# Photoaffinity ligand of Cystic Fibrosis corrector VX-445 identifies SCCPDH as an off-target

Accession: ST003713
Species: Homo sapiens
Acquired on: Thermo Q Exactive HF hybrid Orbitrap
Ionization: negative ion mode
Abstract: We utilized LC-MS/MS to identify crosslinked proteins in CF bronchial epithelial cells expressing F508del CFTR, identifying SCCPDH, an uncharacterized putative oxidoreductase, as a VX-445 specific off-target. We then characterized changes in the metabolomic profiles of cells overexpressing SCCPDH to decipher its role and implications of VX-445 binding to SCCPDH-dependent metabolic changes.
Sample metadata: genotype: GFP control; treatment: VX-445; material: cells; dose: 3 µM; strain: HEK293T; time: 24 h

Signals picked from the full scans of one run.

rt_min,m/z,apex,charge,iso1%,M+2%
7.30,333.018,2.4e4,-,-,-
7.30,116.928,1.1e5,-,-,-
7.30,207.947,3.2e4,-,-,-
7.30,389.005,2.2e4,-,-,-
7.31,327.079,8.7e4,1,12,-
7.31,238.010,6.9e4,1,16,-
7.31,323.013,3.5e4,-,-,-
7.31,259.982,3.4e4,-,-,-
7.31,400.131,5.4e4,1,18,-
7.31,106.040,5.3e4,-,-,-
7.31,216.027,3.2e4,-,-,-
7.31,237.109,5.1e4,-,-,-
7.31,259.979,4.8e4,-,-,-
7.31,72.009,4.4e4,-,-,-
7.31,245.095,4.3e4,-,-,-
7.31,275.065,2.6e4,-,-,-
7.31,478.074,2.4e4,-,-,-
7.32,135.029,1.8e5,-,-,-
7.32,78.959,1.2e5,-,-,-
7.32,327.005,4.3e4,-,-,-
7.32,170.987,4.2e4,-,-,-
7.32,159.077,3.1e4,-,-,-
7.32,468.119,3.1e4,-,-,-
7.32,349.013,2.5e4,-,-,-
7.32,96.970,1.5e5,-,-,-
7.32,92.996,9.9e4,-,-,-
7.32,290.021,8.0e4,-,-,-
7.32,202.997,7.7e4,-,-,-
7.32,176.009,6.8e4,-,-,-
7.32,410.087,5.3e4,-,-,-
7.32,185.006,3.8e4,-,-,-
7.32,332.032,3.3e4,-,-,-
7.32,337.034,3.3e4,-,-,-
7.32,355.020,3.1e4,-,-,-
7.32,291.029,3.1e4,-,-,-
7.32,390.870,2.9e4,-,-,-
7.32,319.002,2.7e4,-,-,-
7.32,230.043,2.2e4,-,-,-
7.32,302.991,2.2e4,-,-,-
7.33,378.037,9.0e4,-,-,-
7.33,304.985,2.4e4,-,-,-
7.33,455.014,2.2e4,-,-,-
7.33,136.964,2.1e4,-,-,-
7.33,286.996,2.1e4,-,-,-
7.33,399.010,2.1e4,-,-,-
7.34,304.079,6.2e4,-,-,-
7.34,267.010,3.0e4,-,-,-
7.34,317.007,2.8e4,-,-,-
7.34,173.092,1.3e5,1,9,-
7.34,241.010,3.5e4,-,-,-
7.34,256.985,3.1e4,-,-,-
7.34,220.988,2.5e4,-,-,-
7.34,483.009,2.1e4,-,-,-
7.35,194.988,2.4e4,-,-,-
7.35,903.466,5.1e4,-,-,-
7.35,259.001,4.4e4,-,-,-
7.35,128.996,2.4e4,-,-,-
7.35,323.084,2.2e4,-,-,-
7.36,142.050,3.3e4,-,-,-
7.36,116.071,2.5e4,-,-,-
7.36,239.077,4.0e4,-,-,-
7.36,182.057,3.7e4,-,-,-
7.36,301.102,2.5e4,-,-,-
7.37,903.967,5.0e4,2,60,-
7.37,162.998,2.2e4,-,-,-
7.38,358.136,1.1e5,-,-,-
7.38,132.867,1.5e5,-,-,-
7.38,351.009,2.8e4,-,-,-
7.38,203.103,2.5e4,-,-,-
7.38,276.991,2.3e4,-,-,-
7.39,302.073,7.8e4,-,-,-
7.39,144.991,4.2e4,-,-,-
7.40,146.987,2.8e4,-,-,-
7.40,217.975,2.6e4,-,-,-
7.40,186.038,1.5e5,-,-,-
7.40,275.054,1.5e5,1,8,33
7.40,243.923,2.6e4,-,-,-
7.40,182.043,2.1e4,-,-,-
7.42,232.932,5.3e4,-,-,-
7.42,243.099,1.1e5,1,12,-
7.42,229.937,2.4e4,-,-,-
7.42,252.994,2.2e4,-,-,-
7.42,135.029,2.1e5,-,-,-
7.42,187.941,1.3e5,-,-,-
7.42,260.958,9.0e4,-,-,-
7.42,115.003,6.3e4,-,-,-
7.42,112.040,5.3e4,-,-,-
7.42,209.004,3.2e4,-,-,-
7.43,127.000,2.3e4,-,-,-
7.43,191.019,4.2e4,-,-,-
7.43,285.001,3.0e4,-,-,-
7.43,217.013,2.4e4,-,-,-
7.44,170.990,2.2e5,-,-,-
7.44,188.981,2.6e4,-,-,-
7.44,216.087,2.6e4,-,-,-
7.44,219.955,5.4e4,-,-,-
7.45,116.928,1.0e5,-,-,-
7.45,190.017,5.3e4,-,-,-
7.45,299.016,2.6e4,-,-,-
7.45,303.055,4.5e4,-,-,-
7.45,110.024,3.3e4,-,-,-
7.45,235.003,3.2e4,-,-,-
7.45,347.075,2.5e4,-,-,-
7.46,240.051,5.2e4,-,-,-
7.46,138.984,1.4e5,-,-,-
7.46,321.049,5.7e4,-,-,-
7.46,374.094,2.4e4,-,-,-
7.47,410.032,5.5e4,-,-,-
7.47,364.026,2.7e4,-,-,-
7.48,153.000,5.4e4,-,-,-
7.48,343.048,3.4e4,1,19,-
7.49,462.003,2.4e4,-,-,-
7.49,432.013,2.4e4,-,-,-
7.51,440.021,2.6e4,-,-,-
7.53,194.012,2.4e4,-,-,-
7.55,290.088,2.8e4,-,-,-
7.57,211.001,3.0e4,-,-,-
7.60,229.083,2.2e4,-,-,-
7.64,160.841,3.1e4,-,-,-
7.65,164.956,2.2e4,-,-,-
7.66,162.838,3.1e4,-,-,-
7.66,129.975,2.5e4,-,-,-
7.67,146.965,6.0e4,-,-,-
7.67,132.867,1.5e5,-,-,-
7.69,145.061,1.4e5,-,-,-
7.69,106.040,4.5e4,-,-,-
7.71,387.115,1.1e5,1,15,-
7.71,377.086,4.4e4,1,15,34
7.72,341.109,3.1e4,1,17,-
7.72,404.105,4.5e4,1,14,-
7.73,213.049,1.1e5,1,6,-
7.73,230.039,3.4e4,-,-,-
7.73,164.038,2.5e4,-,-,-
7.73,203.020,2.3e4,-,-,-
7.73,487.178,4.9e4,1,18,-
7.74,313.113,7.8e4,1,13,-
7.74,265.021,3.3e4,-,-,-
7.74,331.995,2.9e4,-,-,-
7.74,291.131,2.5e4,-,-,-
7.75,336.079,4.9e4,-,-,-
7.76,314.097,1.2e5,-,-,-
7.76,231.023,3.5e4,-,-,-
7.76,115.003,4.1e4,-,-,-
7.76,201.088,2.7e4,-,-,-
7.77,346.034,3.5e4,-,-,-
7.78,488.162,7.0e4,1,21,-
7.78,109.040,4.2e4,-,-,-
7.78,94.995,5.3e4,-,-,-
7.78,96.969,1.2e5,-,-,-
7.78,287.987,2.7e4,-,-,-
7.79,353.028,2.2e4,-,-,-
7.79,359.045,5.1e4,-,-,-
7.79,202.997,5.1e4,-,-,-
7.79,338.066,3.2e4,-,-,-
7.79,100.933,3.0e4,-,-,-
7.79,153.000,2.7e4,-,-,-
7.79,334.997,2.4e4,-,-,-
7.79,349.013,2.2e4,-,-,-
7.80,369.000,7.8e4,-,-,-
7.80,452.171,3.0e4,-,-,-
7.80,371.001,2.7e4,-,-,-
7.80,349.019,3.8e4,-,-,-
7.81,484.116,4.5e4,-,-,-
7.81,183.970,4.0e4,-,-,-
7.81,252.994,3.2e4,-,-,-
7.81,146.482,2.3e4,-,-,-
7.81,316.084,6.9e4,1,14,-
7.81,347.018,1.2e5,-,-,-
7.81,170.990,9.9e4,-,-,-
7.81,118.050,7.7e4,-,-,-
7.81,147.042,6.8e4,-,-,-
7.81,321.066,5.1e4,-,-,-
7.81,331.046,4.8e4,-,-,-
7.81,420.199,4.5e4,-,-,-
7.81,211.005,4.1e4,-,-,-
7.81,538.036,3.0e4,-,-,-
7.81,250.995,2.5e4,-,-,-
7.81,399.010,2.2e4,-,-,-
7.82,191.019,1.8e5,1,8,-
7.82,266.005,1.0e5,-,-,-
7.82,168.027,7.1e4,-,-,-
7.82,506.098,4.7e4,-,-,-
7.82,235.003,3.9e4,-,-,-
7.82,129.018,3.8e4,-,-,-
7.82,367.004,3.0e4,-,-,-
7.82,145.610,2.6e4,-,-,-
7.82,134.017,2.5e4,-,-,-
7.82,515.046,2.3e4,-,-,-
7.82,293.099,1.1e5,-,-,-
7.82,244.023,6.2e4,-,-,-
7.82,435.040,4.9e4,-,-,-
7.82,220.987,3.5e4,-,-,-
7.82,331.055,2.9e4,-,-,-
7.83,245.971,6.9e4,-,-,-
7.83,185.006,4.3e4,-,-,-
7.83,315.069,3.0e4,-,-,-
7.83,93.009,2.9e4,-,-,-
7.83,317.007,2.7e4,-,-,-
7.83,343.995,2.4e4,-,-,-
7.84,346.010,4.5e4,-,-,-
7.84,188.981,3.1e4,-,-,-
7.84,516.054,3.9e4,-,-,-
7.85,286.974,1.1e5,1,10,-
7.85,168.990,7.9e4,-,-,-
7.85,232.932,2.5e4,-,-,-
7.85,246.046,1.2e5,1,26,-
7.85,285.000,2.8e4,-,-,-
7.85,466.977,2.3e4,-,-,-
7.85,299.016,2.1e4,-,-,-
7.85,231.931,1.9e5,-,-,-
7.85,187.941,4.8e4,-,-,-
7.85,74.025,4.6e4,-,-,-
7.86,414.078,6.2e4,-,-,-
7.86,267.010,2.9e4,-,-,-
7.86,390.870,2.3e4,-,-,-
7.86,436.060,2.2e4,-,-,-
7.87,214.033,4.1e4,-,-,-
7.88,231.023,4.2e4,-,-,-
7.88,273.071,3.3e4,-,-,-
7.89,168.990,5.7e4,-,-,-
7.89,236.015,3.1e4,-,-,-
7.92,131.045,1.6e5,-,-,-
7.93,403.149,2.9e4,1,17,-
7.95,217.083,2.5e4,-,-,-
7.95,131.045,1.9e5,1,4,-
7.96,242.080,2.1e5,1,7,-
7.96,370.088,4.2e4,-,-,-
7.96,354.073,2.6e4,-,-,-
7.99,195.008,6.0e4,-,-,-
8.03,162.838,2.8e4,-,-,-
8.06,160.841,2.6e4,-,-,-
8.08,190.928,7.1e4,-,-,-
8.10,383.115,3.8e4,1,20,-
8.11,131.082,9.7e4,1,6,-
8.11,174.088,7.7e4,-,-,-
8.12,129.975,2.3e4,-,-,-
8.13,146.965,7.2e4,-,-,-
8.13,96.970,1.2e5,-,-,-
8.15,136.862,4.3e4,-,-,-
8.17,238.994,3.9e4,-,-,-
8.18,282.036,3.2e4,-,-,-
8.19,343.020,4.5e4,-,-,-
8.19,386.062,3.5e4,-,-,-
8.19,500.072,3.0e4,-,-,-
8.20,543.115,2.5e4,-,-,-
8.21,521.132,1.7e5,1,17,-
8.22,106.040,6.3e4,-,-,-
8.22,686.143,2.9e4,1,34,-
8.24,179.056,1.5e5,-,-,-
8.24,306.066,9.6e4,-,-,-
8.24,306.063,4.2e4,-,-,-
8.24,920.246,3.0e4,-,-,-
8.24,228.996,2.5e4,-,-,-
8.24,306.060,2.3e4,-,-,-
8.25,636.147,3.4e4,-,-,-
8.25,615.168,2.9e4,-,-,-
8.26,615.155,6.7e4,-,-,-
8.26,128.035,1.5e5,-,-,-
8.26,309.076,9.1e4,-,-,-
8.26,406.002,5.2e4,-,-,-
8.26,317.007,4.3e4,-,-,-
8.26,333.018,2.4e4,-,-,-
8.27,96.969,1.5e5,-,-,-
8.27,220.988,4.2e4,-,-,-
8.27,349.013,3.8e4,-,-,-
8.27,188.981,3.1e4,-,-,-
8.27,614.165,2.0e5,-,-,-
8.27,288.066,4.7e4,-,-,-
8.27,299.016,2.9e4,-,-,-
8.27,942.228,2.8e4,1,38,-
8.27,480.086,2.4e4,-,-,-
8.28,138.984,2.1e5,-,-,-
8.28,307.075,1.4e5,-,-,-
8.28,635.143,1.4e5,-,-,-
8.28,252.994,3.7e4,-,-,-
8.28,232.932,2.4e4,-,-,-
8.28,128.034,1.9e5,-,-,-
8.28,447.004,5.2e4,-,-,-
8.28,76.521,1.0e5,-,-,-
8.28,225.054,4.0e4,-,-,-
8.28,449.007,2.1e4,-,-,-
8.29,231.931,1.8e5,-,-,-
8.29,187.941,4.8e4,-,-,-
8.29,367.003,3.2e4,-,-,-
8.29,166.974,2.9e4,-,-,-
8.29,278.981,2.5e4,-,-,-
8.29,304.759,2.5e4,-,-,-
8.29,433.011,2.2e4,-,-,-
8.29,383.015,2.1e4,-,-,-
8.29,272.089,1.9e5,1,12,-
8.29,76.521,5.3e4,-,-,-
8.29,111.008,3.2e4,-,-,-
8.29,117.018,2.8e4,-,-,-
8.29,302.991,2.6e4,-,-,-
8.29,330.054,2.5e4,-,-,-
8.29,390.870,2.4e4,-,-,-
8.29,657.126,2.4e4,-,-,-
8.29,354.993,2.4e4,-,-,-
8.29,128.996,2.3e4,-,-,-
8.29,202.072,2.2e4,-,-,-
8.30,404.053,1.0e5,1,13,-
8.30,94.995,5.2e4,-,-,-
8.30,131.045,3.0e4,-,-,-
8.30,254.078,2.7e4,-,-,-
8.30,381.019,2.7e4,-,-,-
8.30,666.073,2.3e4,-,-,-
8.30,201.001,2.3e4,-,-,-
8.30,423.007,2.2e4,-,-,-
8.30,689.063,2.1e4,-,-,-
8.30,180.059,1.8e5,1,22,-
8.30,351.070,7.8e4,1,17,-
8.30,359.996,6.3e4,-,-,-
8.30,667.080,3.5e4,-,-,-
8.30,217.012,2.7e4,-,-,-
8.30,307.403,2.5e4,-,-,-
8.30,311.000,2.4e4,-,-,-
8.31,167.996,5.4e4,-,-,-
8.31,125.024,4.6e4,-,-,-
8.31,267.010,4.3e4,-,-,-
8.31,168.981,4.0e4,-,-,-
8.31,141.018,3.5e4,-,-,-
8.31,431.016,2.9e4,-,-,-
8.31,152.996,2.5e4,-,-,-
8.31,236.999,2.2e4,-,-,-
8.31,497.024,2.1e4,-,-,-
8.31,153.000,7.9e4,-,-,-
8.31,700.157,5.5e4,-,-,-
8.31,102.056,5.3e4,-,-,-
8.31,94.995,4.8e4,-,-,-
8.31,249.055,4.3e4,-,-,-
8.31,390.029,3.3e4,-,-,-
8.31,117.928,2.4e4,-,-,-
8.31,513.019,2.2e4,-,-,-
8.32,78.959,2.0e5,-,-,-
8.32,116.928,1.8e5,-,-,-
8.32,302.052,1.0e5,-,-,-
8.32,168.990,4.6e4,-,-,-
8.32,185.006,4.3e4,-,-,-
8.32,145.061,2.6e4,-,-,-
8.32,336.993,2.5e4,-,-,-
8.32,175.072,8.7e4,-,-,-
8.32,572.258,6.6e4,-,-,-
8.32,261.003,3.3e4,-,-,-
8.32,110.984,3.0e4,-,-,-
8.32,426.036,2.8e4,-,-,-
8.32,249.019,2.6e4,-,-,-
8.32,111.008,2.5e4,-,-,-
8.32,598.247,2.3e4,-,-,-
8.32,101.024,2.2e4,-,-,-
8.32,138.984,2.1e5,-,-,-
8.32,277.033,1.1e5,-,-,-
8.32,87.009,8.0e4,-,-,-
8.32,285.000,4.6e4,-,-,-
8.32,399.009,3.6e4,-,-,-
8.32,120.993,2.8e4,-,-,-
8.33,78.959,1.8e5,-,-,-
8.33,367.105,8.0e4,-,-,-
8.33,115.003,5.3e4,-,-,-
8.33,396.046,3.6e4,-,-,-
8.33,247.093,3.1e4,-,-,-
8.33,99.009,2.5e4,-,-,-
8.33,116.928,1.9e5,-,-,-
8.33,526.119,1.9e5,1,19,-
8.33,675.123,4.7e4,-,-,-
8.33,118.050,4.6e4,-,-,-
8.33,291.049,3.3e4,-,-,-
8.33,331.022,2.5e4,-,-,-
8.33,96.960,2.2e4,-,-,-
8.34,418.183,1.5e5,1,20,-
8.34,92.996,7.5e4,-,-,-
8.34,308.099,6.7e4,-,-,-
8.34,185.056,5.5e4,-,-,-
8.34,697.105,4.3e4,-,-,-
8.34,334.997,3.1e4,-,-,-
8.34,241.010,2.4e4,-,-,-
8.34,86.516,2.4e4,-,-,-
8.34,229.083,7.2e4,-,-,-
8.34,135.029,6.4e4,-,-,-
8.34,193.035,4.7e4,-,-,-
8.34,201.135,2.5e4,-,-,-
8.34,286.996,2.2e4,-,-,-
8.35,229.012,1.0e5,-,-,-
8.35,347.053,7.3e4,-,-,-
8.35,114.055,6.0e4,-,-,-
8.35,235.003,5.0e4,-,-,-
8.35,273.979,3.9e4,-,-,-
8.35,191.056,2.7e4,-,-,-
8.35,136.964,2.4e4,-,-,-
8.35,688.173,2.2e4,-,-,-
8.35,293.081,1.1e5,1,12,-
8.35,195.050,7.8e4,-,-,-
8.35,715.102,4.4e4,-,-,-
8.35,466.014,2.8e4,-,-,-
8.35,275.089,1.8e5,1,12,-
8.35,174.955,1.3e5,-,-,-
8.35,106.040,9.4e4,-,-,-
8.35,242.052,8.1e4,-,-,-
8.35,444.033,5.9e4,-,-,-
8.35,445.981,3.3e4,-,-,-
8.35,409.067,3.1e4,-,-,-
